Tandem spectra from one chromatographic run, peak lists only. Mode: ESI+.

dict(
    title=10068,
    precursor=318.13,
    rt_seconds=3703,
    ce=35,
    mz=[201.0581, 300.0693],
    h=[999, 57]
)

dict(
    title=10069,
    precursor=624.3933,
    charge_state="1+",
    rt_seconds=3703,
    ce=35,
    mz=[247.1904, 282.3112, 283.3155, 300.3292, 325.2691, 342.3888, 349.0696, 426.4267, 427.4700, 428.3714, 444.3618, 462.4012, 547.3652, 571.5665, 581.6584, 589.4722, 606.3372, 607.4255],
    h=[49, 529, 215, 284, 74, 56, 52, 79, 76, 57, 106, 131, 46, 44, 51, 56, 999, 846]
)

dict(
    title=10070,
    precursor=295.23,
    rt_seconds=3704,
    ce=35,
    mz=[259.1512, 277.2115],
    h=[53, 999]
)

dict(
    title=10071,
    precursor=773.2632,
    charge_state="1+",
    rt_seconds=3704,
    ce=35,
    mz=[238.0968, 267.2087, 307.3358, 323.2190, 385.4381, 395.1656, 413.2547, 515.3035, 583.4963, 597.5253, 599.3232, 628.3874, 673.9315, 713.3013, 714.3449, 720.1325, 726.3763, 736.8651, 737.7844, 745.2999, 755.2372],
    h=[37, 124, 31, 35, 31, 45, 999, 40, 37, 36, 42, 31, 60, 34, 38, 33, 41, 64, 70, 34, 694]
)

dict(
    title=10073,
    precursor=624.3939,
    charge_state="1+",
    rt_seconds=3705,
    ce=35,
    mz=[247.1966, 264.2821, 282.3074, 300.2918, 426.3137, 444.4110, 462.3913, 576.4394, 588.5145, 606.3318],
    h=[32, 454, 500, 180, 63, 120, 223, 37, 65, 999]
)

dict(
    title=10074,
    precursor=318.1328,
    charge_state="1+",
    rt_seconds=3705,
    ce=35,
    mz=[201.0664, 299.9862],
    h=[999, 81]
)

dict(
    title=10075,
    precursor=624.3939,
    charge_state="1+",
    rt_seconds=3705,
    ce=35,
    mz=[264.2536, 300.0704, 301.2474, 324.6765, 408.4199, 409.2109, 426.3676, 427.3532, 444.4594, 445.2995, 462.3948, 463.3583, 581.2020, 588.4332, 589.5906, 606.3831, 607.3975],
    h=[414, 208, 93, 32, 44, 40, 79, 48, 113, 97, 233, 71, 42, 60, 64, 999, 756]
)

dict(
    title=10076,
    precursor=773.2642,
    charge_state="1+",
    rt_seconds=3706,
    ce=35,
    mz=[267.1029, 395.2719, 413.2301, 423.8458, 443.2041, 541.8379, 564.6662, 581.4200, 598.3192, 599.4022, 718.3085, 728.1074, 737.6378, 741.5787, 745.2067, 755.4468],
    h=[73, 158, 999, 32, 44, 39, 47, 47, 56, 126, 40, 81, 33, 42, 36, 395]
)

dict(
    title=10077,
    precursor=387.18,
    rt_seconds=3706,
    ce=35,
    mz=[167.0839, 181.1013, 189.0957, 201.1415, 233.1838, 255.2819, 263.1366, 351.3477, 359.2193, 368.2226, 369.2599],
    h=[159, 291, 70, 41, 155, 35, 43, 102, 36, 373, 999]
)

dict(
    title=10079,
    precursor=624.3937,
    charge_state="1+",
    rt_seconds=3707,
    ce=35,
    mz=[264.2563, 282.2576, 283.3265, 300.2323, 301.2903, 409.4458, 426.3360, 427.4077, 444.2846, 445.4457, 462.5163, 463.4719, 576.3347, 588.5706, 606.3813, 607.4260],
    h=[370, 519, 108, 162, 78, 55, 91, 44, 72, 38, 151, 54, 65, 79, 999, 455]
)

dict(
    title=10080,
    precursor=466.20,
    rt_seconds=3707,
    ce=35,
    mz=[271.1712, 283.1995, 285.2512, 286.2449, 297.1268, 299.1482, 301.1585, 306.2580, 331.2259, 343.2138, 384.2606, 386.3057, 388.2557, 393.1802, 403.2758, 404.3164, 406.2016, 420.3758, 421.2431, 422.4294, 430.3548, 431.2358, 448.2451, 449.2956, 456.8791],
    h=[31, 70, 295, 66, 520, 45, 37, 64, 147, 426, 47, 34, 167, 77, 67, 57, 728, 47, 43, 89, 212, 43, 999, 109, 65]
)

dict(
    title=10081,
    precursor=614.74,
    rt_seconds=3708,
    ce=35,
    mz=[253.1467, 254.2213, 300.9756, 325.3934, 339.3461, 389.4190, 462.2631, 464.0521, 471.9999, 498.1465, 503.2758, 506.8630, 527.1061, 529.4488, 531.0836, 554.8544, 556.3762, 565.6402, 570.5778, 571.2677, 578.2475, 579.3318, 587.5573, 593.4282, 596.3539, 597.3525, 598.0929, 606.0793],
    h=[91, 147, 125, 59, 172, 131, 588, 82, 129, 59, 131, 76, 209, 288, 125, 82, 906, 361, 107, 141, 324, 228, 106, 152, 561, 999, 106, 85]
)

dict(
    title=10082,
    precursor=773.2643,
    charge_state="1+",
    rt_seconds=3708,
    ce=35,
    mz=[223.9191, 365.0880, 367.1708, 395.0921, 397.8506, 413.2480, 424.3648, 590.2644, 727.2089, 737.3468, 745.4792, 755.3785, 758.8833],
    h=[52, 38, 53, 84, 45, 999, 31, 44, 45, 155, 43, 448, 32]
)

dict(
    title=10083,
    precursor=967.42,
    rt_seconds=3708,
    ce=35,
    mz=[311.1860, 366.9854, 509.1935, 643.3368, 680.3924, 693.8312, 741.7912, 955.2404],
    h=[98, 188, 414, 270, 207, 528, 832, 999]
)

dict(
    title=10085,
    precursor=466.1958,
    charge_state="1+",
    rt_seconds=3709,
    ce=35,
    mz=[281.2590, 283.3466, 285.1544, 297.2489, 299.2295, 301.2346, 306.3086, 313.0028, 331.1551, 343.2620, 388.3194, 393.2153, 402.3083, 403.2943, 404.3135, 405.2450, 406.2494, 407.3798, 412.2166, 420.9017, 422.4886, 430.2885, 431.2734, 448.2224, 449.2800, 450.3243, 451.3503],
    h=[30, 80, 278, 376, 33, 40, 79, 51, 105, 428, 210, 74, 30, 65, 78, 62, 723, 122, 40, 65, 64, 292, 30, 999, 112, 32, 58]
)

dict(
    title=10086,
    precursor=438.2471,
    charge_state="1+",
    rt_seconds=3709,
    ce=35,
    mz=[403.2069, 420.9919],
    h=[175, 999]
)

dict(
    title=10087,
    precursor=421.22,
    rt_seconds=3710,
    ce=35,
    mz=[350.2818, 372.0184, 375.3380, 385.1173, 389.3371, 393.3039, 403.1960],
    h=[47, 53, 47, 196, 31, 34, 999]
)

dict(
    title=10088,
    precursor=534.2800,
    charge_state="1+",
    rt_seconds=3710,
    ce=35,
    mz=[166.1143, 183.1219, 226.9001, 278.9706, 314.1226, 329.2601, 330.3945, 335.4161, 345.1899, 352.0339, 366.0728, 393.4827, 394.7046, 421.0467, 428.2282, 435.5246, 447.2825, 449.2448, 455.0966, 488.2394, 492.4020, 496.2142, 497.7216, 502.0235, 505.8590, 515.6119, 516.3527, 517.4207],
    h=[130, 69, 77, 166, 87, 999, 301, 149, 94, 149, 318, 181, 100, 150, 103, 213, 156, 160, 120, 238, 87, 250, 124, 84, 139, 499, 790, 430]
)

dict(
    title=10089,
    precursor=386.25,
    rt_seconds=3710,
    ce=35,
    mz=[350.2068, 368.1938],
    h=[112, 999]
)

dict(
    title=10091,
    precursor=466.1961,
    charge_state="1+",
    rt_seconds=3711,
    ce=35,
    mz=[283.3173, 285.1390, 286.2095, 297.2591, 299.2941, 301.2338, 306.1849, 313.2344, 331.2143, 343.2744, 388.2414, 389.3495, 393.3293, 403.2422, 404.2757, 406.2446, 407.2717, 412.3379, 420.8552, 422.3572, 430.2921, 448.2735, 449.2334, 451.3642],
    h=[77, 384, 44, 423, 44, 43, 81, 31, 140, 436, 224, 33, 60, 75, 53, 788, 49, 34, 67, 78, 233, 999, 108, 51]
)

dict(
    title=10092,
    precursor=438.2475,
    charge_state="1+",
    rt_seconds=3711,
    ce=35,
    mz=[403.2407, 420.3986, 421.0226],
    h=[281, 115, 999]
)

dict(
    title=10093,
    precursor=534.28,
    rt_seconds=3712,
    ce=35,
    mz=[206.0798, 257.0518, 303.2130, 313.0576, 314.1802, 329.1946, 330.1036, 340.0987, 370.3581, 444.1444, 447.3231, 448.3608, 449.2546, 452.4903, 462.3370, 463.3290, 471.3417, 474.2290, 488.5080, 490.0435, 491.0998, 492.8063, 498.7811, 504.0562, 505.3326, 516.0858, 517.1075, 518.4199],
    h=[62, 63, 62, 103, 90, 788, 109, 48, 79, 65, 149, 159, 325, 251, 70, 80, 186, 58, 115, 55, 152, 191, 93, 67, 168, 999, 85, 62]
)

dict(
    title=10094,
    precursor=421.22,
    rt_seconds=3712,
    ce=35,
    mz=[354.1924, 385.2127, 403.1840, 410.0203, 412.0356],
    h=[33, 81, 999, 67, 43]
)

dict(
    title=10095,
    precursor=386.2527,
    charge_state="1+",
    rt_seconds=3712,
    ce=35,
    mz=[350.2080, 368.2112],
    h=[103, 999]
)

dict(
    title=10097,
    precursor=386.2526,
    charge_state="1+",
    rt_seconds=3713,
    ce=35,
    mz=[350.1921, 368.2043],
    h=[107, 999]
)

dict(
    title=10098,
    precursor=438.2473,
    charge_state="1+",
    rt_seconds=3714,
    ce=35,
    mz=[403.1753, 421.0186],
    h=[296, 999]
)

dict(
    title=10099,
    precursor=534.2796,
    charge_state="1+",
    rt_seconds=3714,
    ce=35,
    mz=[192.1267, 294.7394, 329.2106, 343.7728, 352.2141, 388.3497, 402.8894, 412.2899, 413.1483, 417.2858, 418.9779, 421.0531, 447.3488, 448.3581, 449.3631, 458.0597, 466.4091, 467.1906, 480.3543, 487.9075, 496.8046, 498.3881, 499.2543, 505.4749, 515.7741, 516.4146, 517.1236, 520.0696],
    h=[130, 80, 467, 63, 72, 62, 141, 65, 93, 107, 101, 72, 212, 74, 195, 124, 252, 85, 95, 115, 172, 119, 71, 63, 999, 383, 56, 176]
)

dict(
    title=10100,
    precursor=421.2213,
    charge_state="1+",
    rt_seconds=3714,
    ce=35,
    mz=[375.0572, 385.3482, 403.1317],
    h=[41, 103, 999]
)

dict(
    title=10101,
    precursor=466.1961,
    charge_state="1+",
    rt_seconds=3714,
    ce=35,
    mz=[283.1436, 284.2684, 285.1665, 286.1929, 297.1640, 298.2638, 299.2618, 301.2880, 306.1526, 331.1938, 332.2866, 343.1659, 344.1948, 388.3003, 389.3548, 393.1776, 403.4208, 404.2384, 405.2784, 406.2897, 407.2942, 422.2939, 423.3125, 430.2509, 431.3383, 448.2924, 449.2778, 450.3253],
    h=[89, 68, 409, 165, 496, 205, 69, 85, 91, 168, 56, 397, 202, 207, 107, 85, 57, 84, 52, 718, 491, 87, 94, 208, 167, 999, 765, 71]
)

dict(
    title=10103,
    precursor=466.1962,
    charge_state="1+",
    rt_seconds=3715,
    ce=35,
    mz=[271.2141, 283.1652, 284.3107, 285.2054, 286.2533, 297.1747, 298.2691, 299.1241, 301.2769, 306.1318, 331.2090, 332.2345, 343.1951, 344.2913, 388.3268, 389.2605, 393.2542, 403.1997, 404.3375, 405.4008, 406.3200, 407.3421, 421.1570, 422.3891, 430.2914, 431.3343, 448.2666, 449.3090],
    h=[60, 104, 65, 420, 154, 519, 162, 50, 77, 99, 179, 56, 501, 183, 160, 112, 67, 60, 112, 134, 700, 405, 65, 117, 255, 146, 999, 637]
)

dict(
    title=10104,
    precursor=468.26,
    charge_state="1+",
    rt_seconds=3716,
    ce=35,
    mz=[408.2669, 433.0963, 450.9781],
    h=[36, 272, 999]
)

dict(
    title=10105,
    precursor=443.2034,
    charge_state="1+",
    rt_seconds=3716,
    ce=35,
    mz=[266.9124, 353.3692, 383.1123, 397.0681, 425.2526, 428.2962, 429.3288],
    h=[38, 45, 65, 73, 140, 999, 97]
)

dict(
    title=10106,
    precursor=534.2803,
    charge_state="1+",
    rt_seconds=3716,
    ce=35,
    mz=[221.0985, 251.8981, 257.0252, 329.0306, 330.4073, 336.2910, 354.3232, 365.2526, 421.3213, 422.1366, 449.7524, 451.1851, 463.3517, 466.3488, 475.2812, 476.2889, 476.9686, 503.4288, 504.3954, 505.4738, 516.2841, 517.4638, 518.0983, 520.5417, 521.3243],
    h=[43, 82, 101, 54, 43, 57, 145, 98, 92, 47, 60, 53, 120, 241, 295, 302, 250, 114, 85, 399, 32, 999, 104, 124, 140]
)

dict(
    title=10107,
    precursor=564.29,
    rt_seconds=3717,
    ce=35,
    mz=[191.9520, 213.1494, 349.0159, 397.3661, 398.2654, 400.4673, 428.2447, 445.2120, 453.0737, 465.0784, 466.3024, 471.0327, 473.5428, 478.1096, 488.0475, 489.6669, 497.2177, 501.0651, 517.1337, 518.0926, 528.5312, 536.3843, 542.9752, 545.7261, 546.5195, 547.2572, 548.8411, 551.6297],
    h=[171, 107, 101, 239, 129, 148, 144, 148, 155, 114, 776, 92, 243, 384, 114, 80, 229, 105, 179, 199, 84, 82, 96, 242, 999, 173, 179, 224]
)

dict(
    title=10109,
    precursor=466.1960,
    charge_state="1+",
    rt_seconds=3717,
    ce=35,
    mz=[283.1420, 285.1371, 286.1941, 297.2063, 298.2411, 299.1994, 301.2451, 306.2266, 331.0617, 332.2577, 343.2064, 344.3174, 388.1784, 389.3207, 393.2650, 403.2757, 404.2674, 405.2863, 406.2732, 407.3142, 420.5166, 421.3059, 422.2998, 423.4391, 430.2470, 431.3343, 448.2689, 449.2743],
    h=[108, 432, 160, 468, 171, 52, 65, 71, 172, 52, 427, 176, 231, 119, 57, 60, 123, 105, 739, 363, 55, 51, 89, 65, 260, 172, 999, 573]
)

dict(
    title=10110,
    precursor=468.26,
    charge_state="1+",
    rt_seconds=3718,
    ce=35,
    mz=[408.1942, 433.1297, 450.4598, 451.1028],
    h=[79, 301, 318, 999]
)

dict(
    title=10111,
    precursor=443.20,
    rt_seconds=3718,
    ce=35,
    mz=[357.0288, 366.3513, 383.2923, 411.1577, 424.1684, 425.2972, 428.2084, 429.3639],
    h=[38, 41, 52, 30, 64, 138, 999, 151]
)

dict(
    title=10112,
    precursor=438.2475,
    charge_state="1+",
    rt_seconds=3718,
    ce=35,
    mz=[395.4087, 404.1865, 421.3153, 422.1365],
    h=[54, 287, 317, 999]
)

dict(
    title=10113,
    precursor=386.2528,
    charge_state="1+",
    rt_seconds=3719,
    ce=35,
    mz=[351.3390, 369.2260],
    h=[125, 999]
)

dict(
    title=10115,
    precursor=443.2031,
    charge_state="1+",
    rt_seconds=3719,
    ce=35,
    mz=[367.3068, 383.1654, 385.4427, 402.2175, 425.2961, 428.2327, 429.2964],
    h=[48, 61, 35, 39, 45, 999, 43]
)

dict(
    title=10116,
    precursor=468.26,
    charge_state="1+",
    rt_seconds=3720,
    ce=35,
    mz=[408.3753, 432.3416, 433.2862, 450.3606, 451.1314],
    h=[49, 32, 254, 170, 999]
)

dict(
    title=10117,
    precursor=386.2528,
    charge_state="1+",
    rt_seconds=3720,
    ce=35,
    mz=[351.2513, 368.3203, 369.2489],
    h=[127, 256, 999]
)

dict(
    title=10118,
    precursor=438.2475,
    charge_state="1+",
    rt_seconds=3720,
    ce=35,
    mz=[403.1778, 404.1808, 421.0816, 422.0193],
    h=[49, 344, 253, 999]
)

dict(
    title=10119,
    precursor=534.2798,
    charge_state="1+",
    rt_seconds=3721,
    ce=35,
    mz=[292.3163, 297.0511, 312.1066, 370.0803, 383.2669, 386.0535, 387.1539, 388.4437, 397.4203, 411.1478, 416.5096, 443.2442, 448.2903, 449.3600, 450.9582, 461.2176, 468.2872, 481.3405, 489.2748, 492.4355, 499.2327, 504.8212, 506.8354, 513.3321, 516.7023, 517.4067, 518.4285, 520.1220],
    h=[236, 142, 325, 106, 127, 334, 196, 218, 148, 254, 222, 517, 301, 811, 169, 397, 389, 226, 444, 606, 604, 769, 243, 254, 594, 999, 342, 260]
)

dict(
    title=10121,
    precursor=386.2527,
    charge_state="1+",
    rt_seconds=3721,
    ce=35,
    mz=[351.2645, 369.1406],
    h=[112, 999]
)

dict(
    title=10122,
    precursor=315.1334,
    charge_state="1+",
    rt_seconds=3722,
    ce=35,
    mz=[287.1939, 297.1317],
    h=[179, 999]
)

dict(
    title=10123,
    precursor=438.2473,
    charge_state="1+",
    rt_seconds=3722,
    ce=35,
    mz=[403.4010, 404.2729, 421.1171, 422.0018],
    h=[56, 239, 210, 999]
)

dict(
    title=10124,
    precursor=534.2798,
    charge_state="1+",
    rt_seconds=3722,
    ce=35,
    mz=[206.1584, 342.2281, 343.2048, 353.0205, 353.7343, 358.1236, 399.0106, 404.1995, 406.2980, 413.2622, 449.2089, 450.3990, 453.3982, 466.4597, 471.4007, 474.4743, 481.2623, 491.9116, 499.0043, 503.1844, 505.2812, 506.3156, 507.2222, 511.1512, 517.1580, 518.1783, 520.3575, 525.7079],
    h=[57, 85, 57, 142, 107, 136, 69, 108, 63, 47, 87, 56, 83, 119, 75, 43, 122, 85, 128, 331, 156, 88, 123, 46, 999, 50, 151, 253]
)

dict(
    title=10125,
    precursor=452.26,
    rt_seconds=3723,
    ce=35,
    mz=[385.1679, 403.2474, 417.1172, 421.0202, 434.4471],
    h=[69, 999, 34, 781, 121]
)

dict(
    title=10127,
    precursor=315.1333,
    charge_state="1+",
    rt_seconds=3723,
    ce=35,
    mz=[287.1815, 297.1169],
    h=[210, 999]
)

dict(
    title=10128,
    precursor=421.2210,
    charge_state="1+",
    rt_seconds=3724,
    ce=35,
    mz=[279.1985, 337.2923, 355.3671, 362.2854, 373.1984, 381.4057, 386.2486, 390.4571, 404.1761, 405.0790, 413.4973],
    h=[30, 43, 42, 35, 36, 52, 152, 59, 999, 53, 31]
)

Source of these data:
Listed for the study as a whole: food metagenome, blank sample
Mass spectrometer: LTQ-FT (Thermo Fisher Scientific)
This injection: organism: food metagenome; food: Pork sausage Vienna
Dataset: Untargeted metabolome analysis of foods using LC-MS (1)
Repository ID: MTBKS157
